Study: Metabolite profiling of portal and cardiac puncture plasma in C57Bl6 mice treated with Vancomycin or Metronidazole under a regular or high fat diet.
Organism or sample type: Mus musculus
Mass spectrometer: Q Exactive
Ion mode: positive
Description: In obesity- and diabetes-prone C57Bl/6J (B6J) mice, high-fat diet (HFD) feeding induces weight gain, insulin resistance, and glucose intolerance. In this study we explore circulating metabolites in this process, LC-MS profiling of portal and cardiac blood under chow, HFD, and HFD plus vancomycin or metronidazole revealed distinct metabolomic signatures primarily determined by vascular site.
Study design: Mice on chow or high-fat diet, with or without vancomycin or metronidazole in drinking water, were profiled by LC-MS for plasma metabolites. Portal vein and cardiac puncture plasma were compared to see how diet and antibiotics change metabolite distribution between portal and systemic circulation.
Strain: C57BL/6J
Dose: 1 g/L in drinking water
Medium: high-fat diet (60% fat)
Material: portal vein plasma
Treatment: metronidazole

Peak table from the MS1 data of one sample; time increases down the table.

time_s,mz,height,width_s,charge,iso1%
360,113.053,2.3e5,5,-,-
360,509.158,9.7e5,4,1,20
360,87.055,2.6e5,26,-,-
361,583.072,1.9e5,7,-,-
361,564.059,2.2e5,5,-,-
362,182.189,2.8e5,3,-,-
362,198.184,4.6e5,71,-,-
362,630.165,3.3e5,2,1,24
362,282.047,2.5e5,3,-,-
362,81.017,1.6e6,4,-,-
362,171.148,5.0e5,70,-,-
362,510.356,3.0e5,7,3,83
362,186.221,4.1e5,3,1,16
362,467.809,3.9e5,3,-,-
363,353.220,1.5e6,3,1,31
363,465.811,3.9e5,3,-,-
363,598.081,1.8e5,5,-,-
363,202.216,5.4e5,3,1,15
363,96.769,2.2e5,3,-,-
363,773.154,5.2e5,2,1,41
363,195.148,2.6e5,3,-,-
363,391.072,2.2e5,2,-,-
363,409.063,9.1e5,3,1,18
363,425.037,3.7e5,3,-,-
363,139.020,2.2e5,3,-,-
363,145.169,2.1e5,57,-,-
363,306.240,2.1e5,3,-,-
364,563.724,2.6e5,6,-,-
364,302.213,1.9e6,3,1,18
364,544.379,2.5e5,6,-,-
364,157.169,2.3e5,4,-,-
364,756.514,1.9e5,2,2,77
365,637.463,2.6e5,3,2,66
365,319.220,2.2e5,5,-,-
365,676.459,1.9e5,3,-,-
365,231.115,7.3e5,64,-,-
365,144.981,2.6e6,21,-,-
365,544.713,2.3e5,6,-,-
366,146.980,1.5e6,10,-,-
366,163.132,6.2e5,71,-,-
